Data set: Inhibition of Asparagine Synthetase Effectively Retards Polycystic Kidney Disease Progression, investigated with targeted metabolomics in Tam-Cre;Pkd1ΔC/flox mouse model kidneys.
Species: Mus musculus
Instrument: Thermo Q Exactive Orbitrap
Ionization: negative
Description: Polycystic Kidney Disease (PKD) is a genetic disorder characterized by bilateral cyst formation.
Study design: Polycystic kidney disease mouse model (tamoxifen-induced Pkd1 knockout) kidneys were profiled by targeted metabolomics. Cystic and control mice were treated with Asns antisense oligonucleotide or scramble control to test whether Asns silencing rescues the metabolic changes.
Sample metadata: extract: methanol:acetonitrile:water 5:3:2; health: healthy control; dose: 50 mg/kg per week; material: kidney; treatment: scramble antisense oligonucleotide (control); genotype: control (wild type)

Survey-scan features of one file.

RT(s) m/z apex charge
117 496.268 1.1e5 -
117 155.071 1.0e5 -
117 287.186 9.1e4 -
117 357.192 9.1e4 -
117 99.045 8.7e4 -
117 531.273 2.6e5 -
117 411.094 2.4e5 -
117 183.013 1.2e5 -
117 77.792 1.2e5 -
117 527.782 1.1e5 -
117 179.071 6.7e4 -
117 597.305 3.5e5 1
117 528.273 2.4e5 1
117 295.086 1.1e5 -
117 238.102 1.1e5 -
117 610.409 1.0e5 -
118 434.237 7.5e5 1
118 271.061 7.3e5 1
118 138.020 3.9e5 -
118 386.237 3.3e5 1
118 432.222 2.4e5 1
118 410.237 2.0e5 -
118 805.579 1.7e5 -
118 522.284 1.5e5 -
118 557.310 9.1e4 -
118 267.160 7.0e4 -
118 601.323 7.2e5 1
118 329.197 3.0e5 -
118 329.176 1.5e5 -
118 405.141 1.2e5 -
118 238.098 1.1e5 -
118 317.216 9.7e4 -
118 762.585 7.4e5 1
118 596.393 2.0e5 1
118 337.185 1.8e5 -
118 255.160 1.5e5 -
118 689.397 1.3e5 -
118 332.174 1.3e5 -
118 256.192 1.3e5 -
118 580.268 1.1e5 -
118 709.366 6.7e4 -
118 371.171 6.5e4 -
118 556.268 4.2e5 1
118 822.565 3.6e5 -
118 269.046 3.1e5 -
118 425.110 2.0e5 -
118 362.237 2.0e5 -
118 307.193 1.8e5 -
118 177.092 1.5e5 -
118 557.288 1.5e5 -
118 81.296 1.1e5 -
118 434.258 9.5e4 -
118 749.572 9.2e4 -
118 871.626 8.9e4 -
118 483.273 7.7e4 -
118 407.187 7.1e4 -
118 335.190 7.0e4 -
118 792.576 6.9e4 -
118 819.497 6.6e4 -
118 73.030 6.0e4 -
119 150.002 4.9e5 -
119 277.144 2.4e5 -
119 374.201 1.0e5 -
119 258.153 9.6e4 -
119 269.212 7.8e4 -
119 227.202 6.4e4 -
119 713.352 3.2e5 1
119 323.190 2.8e5 -
119 509.288 2.2e5 -
119 436.253 2.0e5 -
119 445.296 9.1e4 -
119 162.002 7.4e4 -
119 401.182 6.9e4 -
119 361.010 6.1e4 -
119 485.279 4.5e5 1
119 303.200 4.1e5 1
119 313.145 1.6e5 -
119 169.087 1.0e5 -
119 430.183 9.9e4 -
119 912.576 9.4e4 -
119 205.160 9.3e4 -
119 349.205 9.0e4 -
119 345.155 8.2e4 -
120 215.165 7.4e5 1
120 388.253 3.8e5 -
120 638.331 2.8e5 -
120 529.305 2.4e5 -
120 409.236 2.1e5 -
120 299.186 1.9e5 -
120 604.362 1.6e5 -
120 400.216 1.2e5 -
120 566.383 9.7e4 -
120 389.292 9.5e4 -
120 415.197 8.9e4 -
120 485.249 8.6e4 -
120 612.261 8.1e4 -
120 559.304 7.6e4 -
120 653.302 7.4e4 -
120 850.560 7.4e5 -
120 747.566 6.6e5 1
120 199.134 4.3e5 -
120 351.217 3.3e5 -
120 66.591 2.3e5 -
120 573.330 2.2e5 1
120 439.270 2.0e5 -
120 395.244 1.9e5 -
120 403.195 1.3e5 -
120 843.592 1.3e5 -
120 415.225 9.4e4 -
120 367.231 8.5e4 -
120 809.553 8.2e4 -
120 84.621 6.5e4 -
120 803.563 6.1e4 -
120 93.398 6.0e4 -
120 818.592 7.5e5 1
120 448.274 5.9e5 1
120 461.249 4.3e5 2
120 783.501 2.6e5 1
120 823.569 2.0e5 1
120 415.234 2.0e5 -
120 411.242 1.3e5 -
120 483.296 1.3e5 -
120 527.323 1.1e5 -
120 290.197 1.0e5 -
120 500.278 9.8e4 -
120 273.134 6.5e4 -
120 433.151 6.2e4 -
120 826.561 7.1e5 1
120 846.614 1.9e5 -
120 308.198 9.0e4 -
120 162.056 8.2e4 -
120 221.114 8.1e4 -
120 692.451 7.5e4 -
120 874.597 6.3e4 -
121 257.176 3.5e5 1
121 842.585 2.7e5 -
121 729.383 2.4e5 1
121 481.295 2.3e5 -
121 753.383 2.0e5 1
121 816.576 1.9e5 -
121 561.814 1.8e5 2
121 253.145 1.6e5 -
121 152.035 1.2e5 -
121 474.257 8.7e4 -
121 830.592 4.8e5 1
121 403.213 4.6e5 1
121 165.056 4.3e5 -
121 804.576 3.2e5 -
121 389.197 2.8e5 -
121 854.592 2.0e5 -
121 808.550 1.8e5 -
121 911.461 1.6e5 2
121 403.140 1.6e5 -
121 455.268 1.1e5 -
121 486.257 9.7e4 -
121 375.278 9.5e4 -
121 384.176 7.3e4 -
121 141.017 7.2e5 -
121 391.226 6.3e5 1
121 417.211 4.3e5 1
121 417.156 4.3e5 1
121 462.257 4.1e5 2
121 353.215 2.4e5 -
121 232.098 1.6e5 -
121 291.160 1.5e5 -
121 700.322 1.3e5 -
121 903.965 1.3e5 -
121 534.284 6.9e4 -
121 919.961 6.7e4 -
121 375.308 6.6e4 -
121 270.207 6.0e5 1
121 697.357 2.4e5 1
121 158.061 2.2e5 -
121 285.171 1.3e5 -
121 678.362 1.2e5 -
121 180.957 1.1e5 -
121 654.362 1.1e5 -
121 640.347 7.8e4 -
122 106.041 4.8e5 -
122 851.564 3.9e5 1
122 390.268 2.3e5 1
122 867.595 2.0e5 -
122 351.221 1.9e5 -
122 475.264 1.2e5 -
122 802.560 1.1e5 -
122 136.863 9.6e4 -
122 608.321 8.1e4 -
122 482.254 8.0e4 -
122 469.284 5.5e5 1
122 845.611 5.0e5 -
122 848.581 4.0e5 1
122 759.566 2.8e5 -
122 432.279 2.2e5 -
122 834.565 1.7e5 1
122 745.550 1.2e5 1
122 814.560 9.2e4 -
122 839.563 6.9e4 -
122 431.228 6.7e4 -
122 898.491 6.4e4 -
122 445.138 6.2e4 -
122 243.124 6.0e4 -
122 513.310 3.3e5 -
122 622.336 2.6e5 1
122 155.108 2.3e5 -
122 557.336 1.6e5 -
122 820.598 1.3e5 -
122 269.176 1.1e5 -
122 758.498 7.2e4 -
123 580.362 7.3e5 1
123 405.228 4.3e5 1
123 391.213 2.8e5 1
123 566.347 2.0e5 1
123 277.145 1.2e5 -
123 855.595 9.8e4 -
123 295.155 6.9e4 -
123 182.955 6.5e4 -
123 463.265 2.9e5 2
123 197.061 1.6e5 -
123 461.249 1.4e5 -
123 571.312 1.2e5 -
123 297.047 1.1e5 -
123 439.273 9.8e4 -
123 438.299 7.2e4 -
123 390.276 6.2e4 -
123 333.247 4.3e5 -
123 255.079 1.6e5 -
123 365.236 1.4e5 -
123 489.278 3.8e5 -
123 387.287 3.4e5 -
123 285.083 6.5e4 -
124 229.181 3.2e5 -
124 239.165 2.9e5 -
124 215.165 2.7e5 -
124 379.234 2.6e5 -
124 215.051 2.4e5 -
124 437.268 1.5e5 -
124 349.202 6.2e4 -
124 409.263 1.5e5 -
124 166.051 1.1e5 -
124 315.218 7.5e4 -
124 662.367 6.0e4 -
124 612.261 3.7e5 1
124 430.263 3.3e5 -
124 435.239 2.8e5 -
124 434.294 1.8e5 -
124 421.223 1.6e5 -
124 349.242 1.5e5 -
124 229.144 9.9e4 -
124 138.588 6.8e4 -
124 404.328 6.5e4 -
124 636.388 6.5e4 -
124 480.309 5.3e5 1
124 530.302 3.5e5 1
124 285.077 1.9e5 -
124 112.988 1.5e5 -
124 557.321 1.3e5 -
124 375.277 1.1e5 -
124 449.312 1.0e5 -
124 281.176 9.0e4 -
124 760.513 7.7e4 -
124 192.067 6.0e4 -
125 419.257 5.6e5 1
125 293.176 5.5e5 1
125 299.186 4.0e5 1
125 473.403 3.4e5 1
125 271.192 2.9e5 -
125 585.328 2.0e5 -
125 211.127 1.8e5 -
125 237.150 1.6e5 -
125 193.087 1.4e5 -
125 634.372 6.9e4 -
125 586.331 1.4e5 -
125 694.430 7.9e4 -
125 113.061 7.5e4 -
125 71.014 6.7e4 -
125 286.202 2.1e5 -
125 226.181 1.4e5 -
125 201.957 8.5e4 -
125 481.301 8.4e4 -
125 315.254 8.1e4 -
125 560.330 7.8e4 -
125 837.548 7.2e4 -
125 224.028 4.6e5 -
125 640.292 2.4e5 -
125 341.270 2.2e5 -
125 508.341 1.6e5 -
125 545.264 7.6e4 -
125 585.352 6.9e4 -
125 236.096 6.8e4 -
126 357.228 2.0e5 -
126 197.118 9.2e4 -
126 285.065 7.5e4 -
126 346.177 6.6e4 -
126 283.191 2.6e5 -
126 193.123 2.3e5 -
126 558.334 2.0e5 1
126 163.040 1.7e5 -
126 585.386 1.1e5 -
126 548.263 9.7e4 -
126 136.863 8.9e4 -
126 436.283 7.4e4 -
126 365.202 6.9e4 -
126 259.137 3.8e5 -
126 809.516 9.8e4 -
126 641.295 8.7e4 -
126 448.175 8.5e4 -
126 245.103 6.2e4 -
127 177.092 1.8e5 -
127 97.328 1.6e5 -
127 403.252 1.5e5 -
127 444.198 1.2e5 -
127 473.218 9.6e4 -
127 357.123 4.1e5 -
127 806.498 3.0e5 1
127 311.117 2.8e5 -
127 395.244 1.3e5 -
127 372.139 1.0e5 -
127 90.059 7.5e4 -
127 384.178 7.2e4 -
127 287.223 6.9e4 -
127 389.237 6.3e4 -
127 836.543 1.8e5 -
127 251.060 1.5e5 -
127 817.579 1.3e5 -
127 207.106 1.1e5 -
127 287.186 1.0e5 -
127 93.824 6.3e4 -
127 399.239 6.2e4 -
127 195.139 2.1e5 -
127 760.569 1.4e5 -
127 343.267 1.4e5 -
127 890.591 1.2e5 1
127 578.347 1.1e5 -
127 373.045 9.1e4 -
127 319.177 6.5e4 -
127 73.030 6.1e4 -
128 383.175 6.4e5 1
128 429.180 6.4e5 1
128 443.196 5.4e5 -
128 417.268 2.7e5 -
128 305.176 2.2e5 -
128 479.320 1.7e5 -
128 313.202 1.3e5 -
128 408.143 9.6e4 -
128 816.532 8.6e4 -
128 373.135 8.3e4 -
128 389.283 7.7e4 -
128 330.292 6.8e4 -
128 347.262 6.8e4 -
128 96.065 6.8e4 -
128 539.326 6.4e4 -
128 832.600 6.2e4 -
128 371.138 6.1e5 -
128 223.134 3.4e5 -
128 341.233 2.1e5 -
128 708.446 2.1e5 1
128 412.172 1.7e5 -
128 421.263 1.5e5 -
128 297.207 1.4e5 -
128 392.148 1.2e5 -
128 461.349 1.1e5 -
128 343.107 1.0e5 -
128 680.415 9.6e4 -
128 459.260 9.0e4 -
128 774.541 8.3e4 -
128 66.010 8.0e4 -
128 371.084 7.9e4 -
128 509.327 7.6e4 -
128 351.217 7.6e4 -
128 515.236 7.1e4 -
128 869.611 2.3e5 -
128 375.277 1.6e5 -
128 243.160 1.5e5 -
128 205.123 9.6e4 -
128 408.269 8.1e4 -
128 93.824 7.6e4 -
128 155.071 6.5e4 -
128 253.123 2.3e5 -
128 207.139 2.1e5 -
128 325.079 1.8e5 -
128 299.223 1.8e5 -
128 222.077 1.6e5 -
128 219.103 1.4e5 -
128 249.150 1.1e5 -
128 229.181 8.1e4 -
129 371.244 5.9e5 1
129 431.184 4.5e5 -
129 285.207 3.7e5 1
129 434.266 2.3e5 1
129 374.245 1.8e5 -
129 786.508 1.5e5 1
129 442.329 1.4e5 -
129 378.301 7.8e4 -
129 185.155 7.3e4 -
129 169.087 6.0e4 -
129 169.123 1.7e5 -
129 420.251 1.5e5 -
129 351.217 1.3e5 -
129 352.117 8.1e4 -
129 241.181 4.6e5 -
